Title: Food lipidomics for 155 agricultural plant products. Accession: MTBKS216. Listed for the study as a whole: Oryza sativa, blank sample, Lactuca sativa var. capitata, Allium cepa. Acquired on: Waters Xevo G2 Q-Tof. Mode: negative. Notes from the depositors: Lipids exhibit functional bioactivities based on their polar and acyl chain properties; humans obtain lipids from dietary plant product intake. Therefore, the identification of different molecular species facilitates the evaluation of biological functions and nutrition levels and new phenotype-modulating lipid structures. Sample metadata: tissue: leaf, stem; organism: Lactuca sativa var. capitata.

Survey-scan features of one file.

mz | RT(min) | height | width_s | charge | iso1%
221.845 | 6.83 | 2.2e2 | 3 | - | -
1447.953 | 6.83 | 1.9e2 | 3 | - | -
485.278 | 6.84 | 2.1e2 | 1 | - | -
324.712 | 6.84 | 1.7e2 | 1 | - | -
197.809 | 6.84 | 5.6e2 | 3 | - | -
318.724 | 6.85 | 1.5e2 | 3 | - | -
199.804 | 6.85 | 4.5e2 | 2 | - | -
216.907 | 6.85 | 2.6e2 | 4 | - | -
845.709 | 6.86 | 4.0e2 | 2 | - | -
107.026 | 6.86 | 1.6e2 | 2 | - | -
322.712 | 6.86 | 3.3e2 | 4 | - | -
691.453 | 6.86 | 2.6e2 | 1 | - | -
693.456 | 6.87 | 5.2e2 | 2 | - | -
909.700 | 6.87 | 3.0e2 | 2 | - | -
322.720 | 6.87 | 2.8e2 | 5 | - | -
883.667 | 6.87 | 2.2e2 | 2 | - | -
257.820 | 6.87 | 1.6e2 | 3 | - | -
862.602 | 6.88 | 2.0e2 | 2 | - | -
219.843 | 6.88 | 1.5e2 | 2 | - | -
320.717 | 6.88 | 3.0e2 | 2 | - | -
144.882 | 6.88 | 2.8e2 | 2 | - | -
1420.924 | 6.88 | 2.4e2 | 2 | - | -
255.828 | 6.88 | 1.8e2 | 2 | - | -
137.009 | 6.88 | 1.6e2 | 2 | - | -
182.837 | 6.88 | 1.3e2 | 1 | - | -
908.697 | 6.88 | 3.0e2 | 3 | - | -
882.682 | 6.88 | 2.7e2 | 3 | - | -
123.055 | 6.88 | 1.8e2 | 2 | - | -
110.044 | 6.88 | 1.5e2 | 1 | - | -
694.459 | 6.89 | 2.4e2 | 3 | - | -
862.621 | 6.89 | 3.5e2 | 3 | 1 | 82
324.715 | 6.89 | 2.4e2 | 2 | - | -
881.681 | 6.90 | 3.6e2 | 2 | - | -
1420.946 | 6.90 | 3.1e2 | 4 | - | -
106.040 | 6.90 | 2.4e2 | 1 | - | -
134.036 | 6.90 | 2.1e2 | 1 | - | -
130.041 | 6.90 | 1.3e2 | 2 | - | -
669.449 | 6.91 | 3.9e2 | 3 | - | -
695.463 | 6.91 | 4.8e2 | 6 | - | -
320.713 | 6.91 | 2.9e2 | 2 | - | -
672.478 | 6.92 | 3.4e2 | 3 | - | -
697.480 | 6.92 | 2.8e2 | 4 | - | -
123.058 | 6.92 | 2.4e2 | 6 | - | -
691.421 | 6.92 | 2.2e2 | 2 | - | -
909.706 | 6.92 | 1.7e2 | 1 | - | -
1443.913 | 6.93 | 3.2e2 | 1 | - | -
219.842 | 6.93 | 1.9e2 | 1 | - | -
1446.957 | 6.93 | 5.0e2 | 3 | - | -
121.042 | 6.93 | 1.8e2 | 2 | - | -
824.569 | 6.94 | 1.3e2 | 2 | - | -
1419.927 | 6.94 | 3.0e2 | 5 | - | -
322.716 | 6.94 | 2.5e2 | 3 | - | -
695.476 | 6.95 | 5.3e2 | 7 | - | -
142.884 | 6.95 | 2.2e2 | 6 | - | -
320.722 | 6.95 | 2.5e2 | 2 | - | -
1419.938 | 6.95 | 3.3e2 | 5 | - | -
144.879 | 6.95 | 2.4e2 | 4 | - | -
485.287 | 6.95 | 1.8e2 | 2 | - | -
870.624 | 6.96 | 2.7e2 | 2 | - | -
137.006 | 6.96 | 2.0e2 | 2 | - | -
579.578 | 6.96 | 1.6e2 | 2 | - | -
219.847 | 6.96 | 3.5e2 | 1 | - | -
672.462 | 6.97 | 4.8e2 | 2 | - | -
136.049 | 6.97 | 3.9e2 | 2 | - | -
1443.926 | 6.97 | 2.5e2 | 1 | - | -
643.564 | 6.97 | 3.1e2 | 3 | - | -
1421.946 | 6.97 | 1.9e2 | 2 | - | -
146.966 | 6.98 | 2.8e2 | 4 | - | -
1447.955 | 6.98 | 2.3e2 | 4 | - | -
842.591 | 6.98 | 3.2e2 | 2 | - | -
937.538 | 6.98 | 2.3e2 | 4 | - | -
106.040 | 6.98 | 2.0e2 | 6 | - | -
324.967 | 6.98 | 1.8e2 | 3 | - | -
673.474 | 6.98 | 2.2e2 | 2 | - | -
691.435 | 6.99 | 1.5e2 | 3 | - | -
696.473 | 6.99 | 3.4e2 | 2 | - | -
160.842 | 6.99 | 1.5e2 | 5 | - | -
940.543 | 7.00 | 1.4e2 | 3 | - | -
187.946 | 7.01 | 2.1e2 | 3 | - | -
110.039 | 7.01 | 1.4e2 | 3 | - | -
1444.928 | 7.02 | 3.2e2 | 4 | - | -
694.453 | 7.02 | 1.5e2 | 3 | - | -
1446.962 | 7.02 | 4.0e2 | 4 | 1 | 27
939.549 | 7.02 | 1.5e2 | 2 | - | -
1422.962 | 7.02 | 2.5e2 | 3 | 1 | 50
1443.935 | 7.02 | 2.1e2 | 1 | - | -
869.598 | 7.02 | 1.7e2 | 2 | - | -
221.842 | 7.03 | 1.9e2 | 3 | - | -
1441.905 | 7.04 | 2.7e2 | 1 | - | -
793.416 | 7.04 | 2.9e2 | 1 | - | -
137.012 | 7.05 | 2.4e2 | 3 | - | -
1448.956 | 7.05 | 1.7e2 | 1 | - | -
669.454 | 7.05 | 3.4e2 | 2 | - | -
160.845 | 7.05 | 1.9e2 | 2 | - | -
1420.918 | 7.06 | 3.1e2 | 1 | - | -
681.606 | 7.06 | 2.7e2 | 4 | - | -
671.590 | 7.06 | 2.1e2 | 2 | - | -
157.932 | 7.06 | 1.5e2 | 2 | - | -
636.524 | 7.06 | 4.0e2 | 1 | - | -
695.466 | 7.06 | 3.9e2 | 2 | - | -
682.608 | 7.07 | 3.5e2 | 2 | - | -
672.481 | 7.07 | 3.0e2 | 2 | - | -
162.843 | 7.07 | 2.0e2 | 2 | - | -
123.059 | 7.07 | 1.3e2 | 2 | - | -
1423.945 | 7.07 | 3.2e2 | 1 | - | -
796.641 | 7.07 | 3.1e2 | 1 | - | -
199.804 | 7.07 | 2.9e2 | 5 | - | -
320.721 | 7.07 | 2.5e2 | 2 | - | -
320.710 | 7.07 | 2.0e2 | 2 | - | -
696.469 | 7.08 | 3.1e2 | 1 | - | -
144.885 | 7.08 | 2.3e2 | 2 | - | -
681.596 | 7.08 | 2.7e2 | 3 | - | -
322.717 | 7.08 | 1.3e2 | 2 | - | -
637.523 | 7.09 | 3.6e2 | 1 | - | -
916.740 | 7.09 | 2.2e2 | 2 | - | -
124.054 | 7.09 | 2.0e2 | 2 | - | -
134.035 | 7.09 | 1.4e2 | 3 | - | -
1443.926 | 7.09 | 2.2e2 | 2 | - | -
691.440 | 7.09 | 2.2e2 | 2 | - | -
680.547 | 7.09 | 2.0e2 | 2 | - | -
142.882 | 7.09 | 2.9e2 | 3 | - | -
130.037 | 7.09 | 1.7e2 | 2 | - | -
139.006 | 7.09 | 1.5e2 | 3 | - | -
1445.951 | 7.10 | 3.2e2 | 4 | - | -
870.632 | 7.10 | 1.3e2 | 3 | - | -
1421.955 | 7.10 | 4.8e2 | 1 | - | -
195.809 | 7.12 | 5.4e2 | 2 | - | -
655.580 | 7.12 | 3.6e2 | 3 | - | -
1444.930 | 7.12 | 3.5e2 | 3 | - | -
123.055 | 7.12 | 2.2e2 | 3 | - | -
672.460 | 7.12 | 4.1e2 | 4 | - | -
1423.959 | 7.12 | 1.7e2 | 2 | - | -
137.037 | 7.12 | 1.5e2 | 3 | - | -
1447.957 | 7.12 | 3.7e2 | 6 | - | -
795.624 | 7.13 | 4.7e2 | 6 | - | -
670.469 | 7.13 | 1.7e2 | 2 | - | -
199.800 | 7.14 | 2.8e2 | 2 | - | -
1422.951 | 7.14 | 4.2e2 | 6 | - | -
672.472 | 7.14 | 3.5e2 | 3 | - | -
870.606 | 7.14 | 1.9e2 | 4 | - | -
201.946 | 7.14 | 1.4e2 | 2 | - | -
110.034 | 7.15 | 2.4e2 | 2 | - | -
671.466 | 7.16 | 5.0e2 | 6 | - | -
669.457 | 7.16 | 4.0e2 | 2 | - | -
148.056 | 7.17 | 2.8e2 | 1 | - | -
1445.944 | 7.17 | 2.2e2 | 2 | - | -
322.718 | 7.17 | 1.8e2 | 2 | - | -
195.812 | 7.17 | 4.7e2 | 1 | - | -
106.042 | 7.18 | 2.4e2 | 1 | - | -
1448.987 | 7.18 | 1.8e2 | 2 | - | -
1423.948 | 7.18 | 3.0e2 | 2 | - | -
144.884 | 7.18 | 2.8e2 | 5 | - | -
1447.943 | 7.18 | 2.6e2 | 2 | - | -
670.446 | 7.18 | 2.0e2 | 1 | - | -
134.040 | 7.18 | 1.6e2 | 5 | - | -
800.551 | 7.19 | 1.3e2 | 2 | - | -
199.808 | 7.19 | 3.9e2 | 2 | - | -
1443.928 | 7.19 | 2.5e2 | 3 | - | -
162.840 | 7.19 | 2.1e2 | 1 | - | -
691.437 | 7.19 | 1.4e2 | 1 | - | -
561.531 | 7.20 | 4.4e2 | 3 | 1 | 46
937.547 | 7.20 | 1.5e2 | 2 | - | -
137.011 | 7.20 | 1.4e2 | 1 | - | -
1445.928 | 7.21 | 2.2e2 | 1 | - | -
843.602 | 7.21 | 1.6e2 | 2 | - | -
1423.977 | 7.21 | 1.4e2 | 2 | - | -
194.925 | 7.21 | 1.3e2 | 2 | - | -
181.937 | 7.22 | 2.3e2 | 1 | - | -
127.050 | 7.22 | 2.2e2 | 2 | - | -
669.456 | 7.23 | 3.5e2 | 2 | - | -
146.969 | 7.23 | 1.5e2 | 3 | - | -
1421.967 | 7.23 | 5.4e2 | 2 | - | -
320.722 | 7.24 | 2.6e2 | 3 | - | -
160.841 | 7.24 | 1.4e2 | 2 | - | -
187.941 | 7.24 | 1.4e2 | 2 | - | -
672.476 | 7.25 | 3.4e2 | 5 | - | -
195.810 | 7.25 | 5.3e2 | 4 | - | -
1422.960 | 7.25 | 4.1e2 | 4 | - | -
216.908 | 7.25 | 2.2e2 | 1 | - | -
1446.966 | 7.26 | 2.8e2 | 3 | - | -
106.040 | 7.26 | 2.3e2 | 2 | - | -
1397.972 | 7.26 | 1.5e2 | 3 | - | -
791.421 | 7.27 | 1.7e2 | 3 | - | -
194.085 | 7.27 | 1.3e2 | 1 | - | -
142.882 | 7.27 | 3.9e2 | 2 | - | -
219.843 | 7.27 | 3.2e2 | 1 | - | -
107.027 | 7.27 | 1.4e2 | 2 | - | -
870.610 | 7.27 | 1.6e2 | 2 | - | -
181.938 | 7.28 | 1.4e2 | 2 | - | -
1447.967 | 7.28 | 3.3e2 | 1 | - | -
144.881 | 7.28 | 2.5e2 | 4 | - | -
587.546 | 7.29 | 2.2e2 | 3 | - | -
734.468 | 7.29 | 5.2e2 | 2 | - | -
1421.941 | 7.29 | 4.4e2 | 2 | - | -
1423.958 | 7.29 | 4.2e2 | 3 | - | -
561.520 | 7.29 | 1.9e2 | 3 | - | -
1397.932 | 7.29 | 1.5e2 | 1 | - | -
692.441 | 7.29 | 1.5e2 | 3 | - | -
1443.936 | 7.30 | 2.2e2 | 2 | - | -
938.533 | 7.31 | 1.2e2 | 2 | - | -
534.532 | 7.31 | 3.5e2 | 3 | - | -
1419.933 | 7.31 | 2.8e2 | 2 | - | -
1398.942 | 7.32 | 2.4e2 | 5 | - | -
485.293 | 7.32 | 1.5e2 | 2 | - | -
199.807 | 7.32 | 2.4e2 | 2 | - | -
669.467 | 7.32 | 2.2e2 | 3 | - | -
1421.953 | 7.32 | 3.3e2 | 4 | - | -
106.042 | 7.32 | 2.1e2 | 2 | - | -
1445.950 | 7.33 | 3.6e2 | 3 | - | -
322.718 | 7.33 | 3.3e2 | 2 | - | -
142.888 | 7.33 | 2.6e2 | 3 | - | -
194.929 | 7.33 | 3.1e2 | 2 | - | -
148.051 | 7.33 | 2.4e2 | 2 | - | -
1424.942 | 7.33 | 1.7e2 | 2 | - | -
696.474 | 7.34 | 2.6e2 | 6 | - | -
320.719 | 7.34 | 2.4e2 | 4 | - | -
120.059 | 7.34 | 1.5e2 | 2 | - | -
430.629 | 7.34 | 1.3e2 | 4 | - | -
320.711 | 7.34 | 2.1e2 | 2 | - | -
146.964 | 7.34 | 2.0e2 | 3 | - | -
139.005 | 7.34 | 1.9e2 | 2 | - | -
673.485 | 7.34 | 1.3e2 | 2 | - | -
671.457 | 7.34 | 5.3e2 | 5 | - | -
697.477 | 7.34 | 2.0e2 | 4 | - | -
1446.940 | 7.35 | 2.2e2 | 2 | 1 | 69
1423.978 | 7.36 | 5.1e2 | 1 | - | -
106.040 | 7.36 | 3.0e2 | 1 | - | -
134.031 | 7.36 | 2.2e2 | 3 | - | -
881.696 | 7.36 | 2.1e2 | 2 | - | -
693.455 | 7.37 | 4.9e2 | 3 | - | -
1398.954 | 7.38 | 1.3e2 | 3 | - | -
127.050 | 7.38 | 1.3e2 | 3 | - | -
870.626 | 7.39 | 1.6e2 | 4 | - | -
216.909 | 7.39 | 2.3e2 | 1 | - | -
697.459 | 7.40 | 4.6e2 | 2 | - | -
226.895 | 7.40 | 1.5e2 | 3 | - | -
112.995 | 7.40 | 3.5e2 | 2 | - | -
324.713 | 7.40 | 1.6e2 | 1 | - | -
941.725 | 7.40 | 3.8e2 | 1 | - | -
694.456 | 7.40 | 2.2e2 | 4 | - | -
110.032 | 7.40 | 1.3e2 | 3 | - | -
968.765 | 7.41 | 1.4e2 | 1 | - | -
216.906 | 7.43 | 2.3e2 | 1 | - | -
1423.974 | 7.43 | 2.5e2 | 3 | - | -
257.816 | 7.43 | 1.6e2 | 3 | - | -
1423.006 | 7.43 | 1.6e2 | 2 | - | -
136.048 | 7.44 | 2.2e2 | 3 | - | -
791.417 | 7.44 | 1.7e2 | 3 | 1 | 42
795.432 | 7.44 | 2.8e2 | 2 | - | -
124.052 | 7.44 | 1.9e2 | 3 | - | -
146.878 | 7.44 | 1.2e2 | 2 | - | -
142.882 | 7.45 | 2.4e2 | 3 | - | -
942.741 | 7.45 | 1.3e2 | 2 | - | -
219.846 | 7.45 | 3.6e2 | 3 | - | -
669.449 | 7.45 | 3.1e2 | 3 | - | -
144.879 | 7.45 | 2.7e2 | 2 | - | -
123.054 | 7.45 | 2.0e2 | 2 | - | -
121.027 | 7.46 | 1.5e2 | 4 | - | -
1398.954 | 7.47 | 1.8e2 | 2 | - | -
106.040 | 7.47 | 2.9e2 | 3 | - | -
134.030 | 7.47 | 1.6e2 | 3 | - | -
139.005 | 7.48 | 2.7e2 | 2 | - | -
670.461 | 7.48 | 1.5e2 | 3 | - | -
1400.970 | 7.48 | 1.4e2 | 2 | - | -
1422.957 | 7.48 | 2.7e2 | 2 | - | -
669.434 | 7.49 | 1.8e2 | 3 | - | -
1445.949 | 7.50 | 1.6e2 | 1 | - | -
320.719 | 7.50 | 2.6e2 | 3 | - | -
318.719 | 7.50 | 1.4e2 | 1 | - | -
937.526 | 7.50 | 1.4e2 | 1 | - | -
693.448 | 7.50 | 4.4e2 | 4 | - | -
219.842 | 7.50 | 4.2e2 | 2 | - | -
691.418 | 7.50 | 2.8e2 | 1 | - | -
672.470 | 7.50 | 2.6e2 | 2 | - | -
629.563 | 7.50 | 2.5e2 | 3 | - | -
793.427 | 7.50 | 1.2e2 | 2 | - | -
1400.959 | 7.51 | 1.9e2 | 2 | - | -
669.454 | 7.52 | 3.3e2 | 3 | - | -
159.067 | 7.52 | 1.4e2 | 2 | - | -
943.751 | 7.53 | 5.2e2 | 5 | - | -
959.750 | 7.53 | 2.5e2 | 3 | - | -
199.806 | 7.53 | 2.3e2 | 3 | - | -
322.712 | 7.53 | 2.5e2 | 2 | - | -
162.839 | 7.53 | 2.2e2 | 1 | - | -
106.041 | 7.53 | 1.5e2 | 1 | - | -
221.841 | 7.53 | 1.4e2 | 2 | - | -
691.435 | 7.53 | 2.4e2 | 2 | - | -
986.782 | 7.53 | 1.4e2 | 2 | - | -
148.049 | 7.54 | 1.4e2 | 5 | - | -
628.578 | 7.54 | 3.5e2 | 2 | - | -
1116.870 | 7.54 | 3.1e2 | 3 | - | -
1139.872 | 7.54 | 1.2e2 | 2 | - | -
142.881 | 7.55 | 3.0e2 | 2 | - | -
960.760 | 7.55 | 2.6e2 | 2 | - | -
683.626 | 7.55 | 2.0e2 | 2 | - | -
842.584 | 7.55 | 1.7e2 | 4 | - | -
1400.961 | 7.56 | 2.6e2 | 2 | - | -
1422.942 | 7.56 | 1.4e2 | 1 | - | -
197.805 | 7.56 | 4.7e2 | 5 | - | -
683.616 | 7.56 | 2.8e2 | 1 | - | -
1115.869 | 7.56 | 2.5e2 | 3 | - | -
769.429 | 7.56 | 1.4e2 | 3 | - | -
1423.949 | 7.57 | 3.8e2 | 3 | - | -
944.753 | 7.57 | 2.6e2 | 2 | - | -
1089.856 | 7.57 | 2.2e2 | 2 | - | -
125.034 | 7.57 | 1.8e2 | 2 | - | -
1090.877 | 7.57 | 1.8e2 | 3 | - | -
1090.835 | 7.57 | 2.5e2 | 2 | - | -
709.629 | 7.57 | 2.0e2 | 2 | - | -
1421.966 | 7.57 | 1.9e2 | 3 | - | -
696.480 | 7.58 | 2.4e2 | 1 | - | -
684.623 | 7.58 | 2.3e2 | 2 | - | -
139.001 | 7.58 | 1.4e2 | 2 | - | -
952.514 | 7.58 | 1.3e2 | 2 | - | -
1423.977 | 7.58 | 2.4e2 | 6 | - | -
146.877 | 7.58 | 1.8e2 | 2 | - | -
216.912 | 7.58 | 1.4e2 | 3 | - | -
219.845 | 7.59 | 2.6e2 | 2 | - | -
107.027 | 7.60 | 1.5e2 | 3 | - | -
197.809 | 7.61 | 3.9e2 | 2 | - | -
1422.950 | 7.61 | 1.6e2 | 1 | - | -
137.033 | 7.61 | 1.5e2 | 3 | - | -
322.713 | 7.62 | 3.2e2 | 5 | - | -
199.803 | 7.62 | 2.9e2 | 4 | - | -
673.466 | 7.62 | 1.6e2 | 1 | - | -
123.052 | 7.62 | 1.7e2 | 2 | - | -
693.445 | 7.63 | 4.4e2 | 3 | - | -
672.466 | 7.64 | 5.5e2 | 6 | - | -
870.615 | 7.65 | 4.1e2 | 1 | - | -
485.289 | 7.65 | 2.1e2 | 4 | - | -
793.425 | 7.65 | 1.6e2 | 2 | - | -
257.819 | 7.65 | 1.4e2 | 2 | - | -
670.457 | 7.65 | 1.3e2 | 2 | - | -
197.803 | 7.66 | 5.5e2 | 1 | - | -
694.445 | 7.66 | 3.9e2 | 2 | - | -
320.711 | 7.66 | 3.3e2 | 6 | - | -
162.835 | 7.66 | 2.6e2 | 2 | - | -
1400.957 | 7.66 | 1.7e2 | 3 | - | -
106.039 | 7.66 | 1.8e2 | 3 | - | -
755.422 | 7.66 | 1.4e2 | 1 | - | -
324.708 | 7.67 | 1.6e2 | 2 | - | -
1401.959 | 7.68 | 1.5e2 | 2 | - | -
121.030 | 7.68 | 1.4e2 | 2 | - | -
696.468 | 7.68 | 2.0e2 | 3 | - | -
693.441 | 7.69 | 2.9e2 | 2 | - | -
734.460 | 7.69 | 2.2e2 | 2 | - | -
199.803 | 7.69 | 4.0e2 | 1 | - | -
221.841 | 7.69 | 2.4e2 | 6 | - | -
133.042 | 7.69 | 2.0e2 | 1 | - | -
322.708 | 7.70 | 2.6e2 | 1 | - | -
123.052 | 7.70 | 2.5e2 | 4 | - | -
670.443 | 7.70 | 1.8e2 | 4 | - | -
119.945 | 7.71 | 2.2e2 | 4 | - | -
1398.954 | 7.71 | 1.3e2 | 3 | - | -
195.811 | 7.72 | 4.8e2 | 2 | - | -
123.056 | 7.72 | 1.4e2 | 5 | - | -
695.465 | 7.73 | 5.0e2 | 6 | - | -
110.039 | 7.74 | 2.0e2 | 2 | - | -
134.037 | 7.74 | 2.0e2 | 2 | - | -
615.578 | 7.74 | 1.8e2 | 2 | - | -
136.048 | 7.74 | 1.8e2 | 6 | - | -
221.847 | 7.74 | 1.8e2 | 2 | - | -
694.451 | 7.75 | 1.9e2 | 3 | - | -
561.560 | 7.75 | 4.7e2 | 1 | - | -
1399.973 | 7.75 | 2.5e2 | 5 | - | -
255.826 | 7.75 | 1.7e2 | 4 | - | -
144.882 | 7.76 | 3.3e2 | 4 | - | -
697.488 | 7.76 | 2.3e2 | 1 | - | -
669.458 | 7.76 | 5.4e2 | 2 | - | -
199.807 | 7.76 | 2.7e2 | 3 | - | -
322.713 | 7.77 | 2.4e2 | 2 | - | -
146.960 | 7.77 | 1.6e2 | 2 | - | -
320.712 | 7.78 | 2.9e2 | 1 | - | -
187.941 | 7.78 | 2.3e2 | 4 | - | -
174.958 | 7.78 | 1.3e2 | 1 | - | -
697.477 | 7.79 | 4.8e2 | 2 | - | -
216.912 | 7.79 | 1.7e2 | 3 | - | -
139.013 | 7.80 | 2.0e2 | 2 | - | -
162.837 | 7.80 | 1.9e2 | 1 | - | -
938.540 | 7.80 | 1.5e2 | 3 | - | -
694.459 | 7.80 | 2.2e2 | 2 | - | -
142.879 | 7.81 | 2.4e2 | 3 | - | -
751.628 | 7.81 | 1.5e2 | 4 | - | -
124.052 | 7.81 | 1.4e2 | 3 | - | -
957.789 | 7.81 | 1.3e2 | 4 | - | -
199.803 | 7.82 | 3.1e2 | 3 | - | -
110.040 | 7.82 | 1.9e2 | 2 | - | -
160.843 | 7.82 | 1.3e2 | 2 | - | -
322.712 | 7.83 | 4.6e2 | 2 | - | -
320.709 | 7.83 | 2.1e2 | 1 | - | -
756.444 | 7.83 | 1.6e2 | 1 | - | -
199.807 | 7.83 | 5.1e2 | 1 | - | -
536.556 | 7.84 | 2.8e2 | 1 | - | -
139.006 | 7.84 | 2.0e2 | 3 | - | -
107.024 | 7.84 | 1.5e2 | 4 | - | -
219.846 | 7.84 | 3.1e2 | 4 | - | -
751.625 | 7.85 | 3.5e2 | 3 | - | -
673.473 | 7.85 | 1.3e2 | 2 | - | -
791.413 | 7.86 | 1.8e2 | 3 | - | -
221.842 | 7.86 | 1.8e2 | 3 | - | -
